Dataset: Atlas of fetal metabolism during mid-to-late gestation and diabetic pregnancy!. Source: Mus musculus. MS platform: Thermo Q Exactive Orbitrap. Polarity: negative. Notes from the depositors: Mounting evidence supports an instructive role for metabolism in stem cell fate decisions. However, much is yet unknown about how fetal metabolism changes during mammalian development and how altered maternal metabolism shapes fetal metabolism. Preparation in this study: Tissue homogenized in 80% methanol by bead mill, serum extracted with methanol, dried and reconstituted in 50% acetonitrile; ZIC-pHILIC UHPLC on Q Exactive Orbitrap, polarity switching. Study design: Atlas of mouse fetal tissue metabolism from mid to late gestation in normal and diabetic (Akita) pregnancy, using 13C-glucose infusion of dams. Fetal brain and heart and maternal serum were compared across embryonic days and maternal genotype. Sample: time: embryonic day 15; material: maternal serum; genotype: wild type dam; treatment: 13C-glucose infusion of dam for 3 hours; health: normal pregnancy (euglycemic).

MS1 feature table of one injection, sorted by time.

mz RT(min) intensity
455.0128 12.64 2.6e4
185.0289 12.69 2.0e4
184.9324 12.74 4.7e4
317.8725 12.74 2.6e4
302.9270 12.74 1.5e4
183.0275 12.80 1.3e5
361.2304 12.80 7.0e4
185.0256 12.80 4.3e4
535.3411 12.80 1.9e4
209.1006 12.85 2.0e5
114.9314 12.85 1.0e5
383.2122 12.85 8.1e4
307.0779 12.85 4.2e4
285.0960 12.85 3.9e4
355.2061 12.85 3.5e4
293.0835 12.85 2.8e4
196.9744 12.85 2.7e4
405.1940 12.85 2.6e4
309.0292 12.85 2.5e4
192.0741 12.85 2.0e4
315.0651 12.85 1.8e4
188.1161 12.85 1.7e4
170.0918 12.85 1.7e4
375.2458 12.85 1.7e4
397.2272 12.85 1.6e4
182.9546 12.91 1.0e5
134.9176 12.91 5.2e4
197.9564 12.91 5.0e4
249.0934 12.91 3.8e4
174.9103 12.91 2.3e4
225.0746 12.91 2.1e4
111.9279 12.91 1.9e4
113.9351 12.91 1.9e4
398.2064 12.91 1.9e4
163.9860 12.96 1.6e4
242.9602 13.02 2.0e4
160.9681 13.08 2.3e4
190.9481 13.08 1.7e4
186.9640 13.08 1.6e4
198.9529 13.13 1.7e5
182.9874 13.13 1.1e5
164.9824 13.13 2.9e4
300.9020 13.13 1.7e4
94.9914 13.19 1.7e5
258.9200 13.19 1.2e5
183.0300 13.19 1.0e5
260.9282 13.19 2.6e4
299.9122 13.19 2.2e4
238.9857 13.19 2.0e4
254.9806 13.24 1.5e5
259.9196 13.24 2.3e4
199.9524 13.24 2.0e4
288.9860 13.24 1.8e4
276.9309 13.30 1.1e5
257.9237 13.30 3.7e4
180.9508 13.30 1.8e4
298.9124 13.36 1.2e5
320.8945 13.36 5.1e4
280.9020 13.41 2.9e4
275.9342 13.41 2.9e4
358.8788 13.41 2.8e4
220.9350 13.47 9.0e4
219.9387 13.47 2.7e4
277.9303 13.47 2.1e4
398.8710 13.47 1.9e4
182.8985 13.53 1.1e5
184.8946 13.53 3.6e4
297.9161 13.53 3.3e4
335.9007 13.58 2.2e4
260.8727 13.64 2.0e5
118.9406 13.64 6.2e4
282.8545 13.64 4.7e4
272.8822 13.64 2.4e4
358.8489 13.64 2.3e4
94.9690 13.64 2.1e4
428.9589 13.64 1.8e4
378.8421 13.64 1.7e4
276.8465 13.64 1.6e4
471.9594 13.64 1.6e4
398.8227 13.70 1.2e5
336.8971 13.70 7.4e4
420.8048 13.70 2.9e4
198.9075 13.70 2.6e4
380.8310 13.70 2.1e4
358.8364 13.70 1.8e4
94.9915 13.76 2.5e5
174.9455 13.76 9.2e4
252.9233 13.76 3.8e4
184.9520 13.76 3.1e4
135.9435 13.76 1.6e4
158.9239 13.81 1.3e5
167.0561 13.81 5.4e4
411.0882 13.81 2.1e4
384.8025 13.81 1.7e4
340.8385 13.87 1.5e5
362.8207 13.87 5.0e4
270.0070 13.87 4.9e4
486.9434 13.87 2.4e4
438.8148 13.87 2.1e4
357.0256 13.87 2.1e4
320.8608 13.87 1.5e4
182.9786 13.93 3.8e4
182.9460 13.93 3.3e4
182.9559 13.99 1.0e5
182.9813 13.99 2.7e4
182.9546 14.05 9.9e4
184.9515 14.05 3.1e4
183.0276 14.16 1.1e5
118.9500 14.16 7.1e4
182.9299 14.16 6.3e4
196.9275 14.16 3.1e4
343.0621 14.16 2.0e4
182.9259 14.27 1.7e4
182.9865 14.34 7.6e4
182.9862 14.45 4.7e4
94.9915 14.57 3.6e5
184.9884 14.57 3.9e4
171.0762 14.57 2.3e4
325.1830 14.57 2.1e4
215.0461 14.57 1.7e4
416.8313 14.63 2.5e4
408.8885 14.63 2.4e4
236.9204 14.63 2.2e4
214.9384 14.63 1.7e4
330.8584 14.63 1.7e4
182.9434 14.69 2.6e4
286.0122 14.69 2.1e4
234.9312 14.69 2.0e4
174.9164 14.69 1.9e4
182.8966 14.74 1.3e5
206.0455 14.74 1.1e5
182.9971 14.74 3.7e4
136.9606 14.74 3.6e4
94.9689 14.74 2.2e4
312.9025 14.74 2.0e4
330.9122 14.74 1.8e4
270.8922 14.74 1.8e4
232.9358 14.74 1.6e4
250.9467 14.80 3.0e5
182.9559 14.80 1.0e5
182.9874 14.80 9.4e4
250.0357 14.80 9.3e4
168.0486 14.80 4.7e4
114.9501 14.80 2.0e4
406.9008 14.92 1.6e5
232.9235 14.92 7.8e4
120.0109 14.92 3.2e4
184.9520 14.92 3.0e4
430.8719 14.92 2.5e4
354.9025 14.92 1.5e4
94.9915 14.98 4.3e5
311.1677 14.98 2.4e4
352.8946 14.98 2.2e4
252.9435 14.98 2.2e4
392.8618 15.04 7.5e4
173.9561 15.04 7.0e4
388.8904 15.04 2.2e4
328.9238 15.09 2.7e5
314.8848 15.09 1.7e5
251.9462 15.09 3.5e4
407.9003 15.09 3.3e4
315.8841 15.09 3.2e4
172.9689 15.16 2.4e5
170.9955 15.16 5.7e4
174.9532 15.16 5.0e4
194.9388 15.16 4.4e4
182.9962 15.16 3.6e4
156.9534 15.16 2.5e4
232.9484 15.16 1.6e4
233.9231 15.16 1.6e4
154.9458 15.21 8.5e4
498.8250 15.21 3.0e4
154.9707 15.21 2.1e4
414.8435 15.27 7.0e4
154.9582 15.27 5.6e4
235.9524 15.27 3.6e4
198.9482 15.27 1.8e4
258.9024 15.27 1.6e4
254.9181 15.33 2.1e5
436.8249 15.33 3.1e4
316.8813 15.33 1.6e4
94.9915 15.39 4.7e5
183.0294 15.39 1.1e5
256.9148 15.39 1.6e4
354.8771 15.45 1.1e5
158.9425 15.45 9.3e4
272.0178 15.45 3.9e4
184.9518 15.45 2.8e4
255.9177 15.45 2.2e4
336.8668 15.50 6.5e4
290.0283 15.50 5.1e4
386.8452 15.50 1.7e4
360.8868 15.56 2.4e4
176.9405 15.56 2.3e4
370.8506 15.56 2.3e4
542.7885 15.56 1.8e4
392.8334 15.56 1.7e4
234.9825 15.56 1.7e4
182.9908 15.62 1.1e5
520.8070 15.62 3.8e4
72.9682 15.62 2.4e4
280.8814 15.62 1.6e4
536.7814 15.62 1.5e4
182.9788 15.68 3.6e4
442.8297 15.68 2.6e4
320.8898 15.68 2.1e4
94.9915 15.74 5.1e5
194.9510 15.74 1.3e5
182.9371 15.74 1.1e5
376.8590 15.74 9.2e4
312.0101 15.74 7.9e4
294.9104 15.74 5.7e4
240.8888 15.74 2.0e4
312.8824 15.74 1.9e4
156.9505 15.74 1.7e4
204.9119 15.79 2.4e5
244.9047 15.79 1.7e5
224.9146 15.79 1.1e5
276.9004 15.79 3.7e4
460.8409 15.79 3.4e4
160.9479 15.79 3.3e4
323.8729 15.79 3.3e4
288.8946 15.79 3.2e4
260.9223 15.79 3.0e4
290.8870 15.79 2.3e4
94.9690 15.79 2.3e4
420.8505 15.79 2.2e4
355.9996 15.79 1.5e4
310.8765 15.86 1.6e5
264.9074 15.86 8.0e4
234.9437 15.86 5.6e4
377.9815 15.86 5.1e4
482.8222 15.86 4.6e4
342.8716 15.86 4.4e4
300.9155 15.86 4.3e4
343.8689 15.86 3.9e4
426.8541 15.86 3.8e4
316.8919 15.86 3.4e4
548.7936 15.86 2.4e4
418.8462 15.86 2.3e4
355.8769 15.86 2.2e4
385.8603 15.86 2.1e4
437.8234 15.86 1.7e4
486.8197 15.86 1.6e4
416.8405 15.91 1.2e5
350.8688 15.91 1.2e5
370.8710 15.91 6.7e4
388.8629 15.91 5.8e4
421.8485 15.91 5.8e4
335.8811 15.91 5.2e4
330.8791 15.91 5.0e4
368.8662 15.91 4.8e4
448.8350 15.91 4.4e4
434.8535 15.91 3.5e4
454.8373 15.91 2.6e4
417.9739 15.91 2.6e4
500.8224 15.91 2.5e4
382.8639 15.91 2.2e4
483.9450 15.91 1.9e4
200.0018 15.91 1.8e4
373.8833 15.97 1.1e5
408.8530 15.97 8.8e4
384.8744 15.97 7.3e4
417.8600 15.97 7.3e4
436.8426 15.97 5.4e4
320.9015 15.97 5.0e4
406.8685 15.97 3.9e4
331.8926 15.97 3.9e4
432.8567 15.97 2.9e4
366.8840 16.03 7.3e4
505.8322 16.03 7.0e4
538.8184 16.03 6.0e4
399.8691 16.03 5.4e4
419.8649 16.03 5.2e4
386.8788 16.03 5.2e4
396.8601 16.03 3.5e4
101.9792 16.03 3.2e4
114.9564 16.08 2.3e4
771.7399 16.14 3.2e5
754.0789 16.14 2.2e5
897.7008 16.14 1.6e5
82.9726 16.14 1.5e5
767.4110 16.14 1.5e5
838.0533 16.14 1.3e5
860.0430 16.14 1.1e5
866.7131 16.14 1.0e5
182.9546 16.14 9.3e4
746.7502 16.14 7.8e4
950.6842 16.14 7.5e4
767.7433 16.14 4.8e4
184.9858 16.14 4.4e4
184.8942 16.14 4.0e4
184.9518 16.14 3.4e4
122.9484 16.19 4.3e5
100.9721 16.19 3.7e5
122.9311 16.19 3.4e5
100.9580 16.19 2.6e5
873.3749 16.19 1.2e5
98.9653 16.19 5.2e4
228.8404 16.25 3.9e5
100.9803 16.25 2.9e5
266.9281 16.25 1.9e5
294.7699 16.25 1.7e5
206.8712 16.25 1.3e5
182.8981 16.25 1.2e5
760.7494 16.25 1.1e5
983.6674 16.25 1.1e5
817.3949 16.25 8.1e4
772.2419 16.25 7.3e4
228.9711 16.30 4.3e5
738.7529 16.30 3.7e5
791.7360 16.30 2.8e5
123.9999 16.30 2.7e5
166.9809 16.30 2.4e5
683.4362 16.30 2.3e5
294.9609 16.30 2.2e5
601.8030 16.30 2.1e5
335.0575 16.30 1.9e5
188.9022 16.30 1.9e5
732.0903 16.30 1.8e5
140.9319 16.30 1.8e5
877.7034 16.30 1.8e5
166.9627 16.30 1.8e5
844.7189 16.30 1.8e5
789.4001 16.30 1.8e5
183.0237 16.30 1.7e5
140.9959 16.30 1.7e5
228.8839 16.30 1.6e5
134.9839 16.30 1.6e5
100.9700 16.30 1.4e5
749.7579 16.30 1.4e5
182.9352 16.30 1.4e5
621.8115 16.30 1.2e5
719.2595 16.30 1.1e5
739.2566 16.30 1.0e5
895.3635 16.30 1.0e5
158.9872 16.30 5.7e4
166.9857 16.30 5.4e4
100.9568 16.36 5.1e5
453.8479 16.36 4.9e5
632.7889 16.36 4.3e5
654.7852 16.36 4.1e5
908.7037 16.36 3.9e5
100.9874 16.36 3.4e5
303.9079 16.36 3.4e5
359.8903 16.36 3.4e5
182.9874 16.36 3.2e5
166.9319 16.36 3.2e5
590.8118 16.36 2.9e5
270.9415 16.36 2.8e5
167.0124 16.36 2.7e5
526.8251 16.36 2.5e5
449.8588 16.36 2.5e5
389.8754 16.36 2.5e5
166.8980 16.36 2.5e5
250.9387 16.36 2.4e5
190.9535 16.36 2.3e5
166.9485 16.36 2.3e5
462.8661 16.36 2.3e5
164.9766 16.36 2.2e5
270.9779 16.36 2.2e5
802.7370 16.36 2.1e5
383.8874 16.36 1.8e5
150.9609 16.36 1.7e5
163.9926 16.36 1.7e5
131.9663 16.36 1.6e5
400.6493 16.36 1.6e5
560.3137 16.36 1.5e5
376.9051 16.36 1.5e5
613.2954 16.36 1.3e5
205.0056 16.36 1.3e5
696.7735 16.36 1.3e5
202.9512 16.36 1.3e5
168.9715 16.36 1.2e5
99.0411 16.36 1.2e5
568.8301 16.36 1.2e5
707.7669 16.36 1.2e5
199.9547 16.36 1.1e5
261.9167 16.36 1.1e5
139.9925 16.36 1.1e5
666.2777 16.36 1.1e5
489.8512 16.36 1.0e5
674.7935 16.36 1.0e5
73.7257 16.36 9.9e4
144.9546 16.36 9.8e4
580.3095 16.36 9.4e4
100.2170 16.36 9.4e4
321.9131 16.36 9.3e4
932.6905 16.36 7.8e4
970.6757 16.36 7.8e4
416.8977 16.36 7.6e4
79.8633 16.36 7.1e4
685.7707 16.41 5.1e5
122.9706 16.41 4.6e5
183.9825 16.41 4.5e5
293.9187 16.41 4.2e5
147.9612 16.41 4.1e5
228.9399 16.41 3.7e5
652.7863 16.41 3.7e5
204.9691 16.41 3.5e5
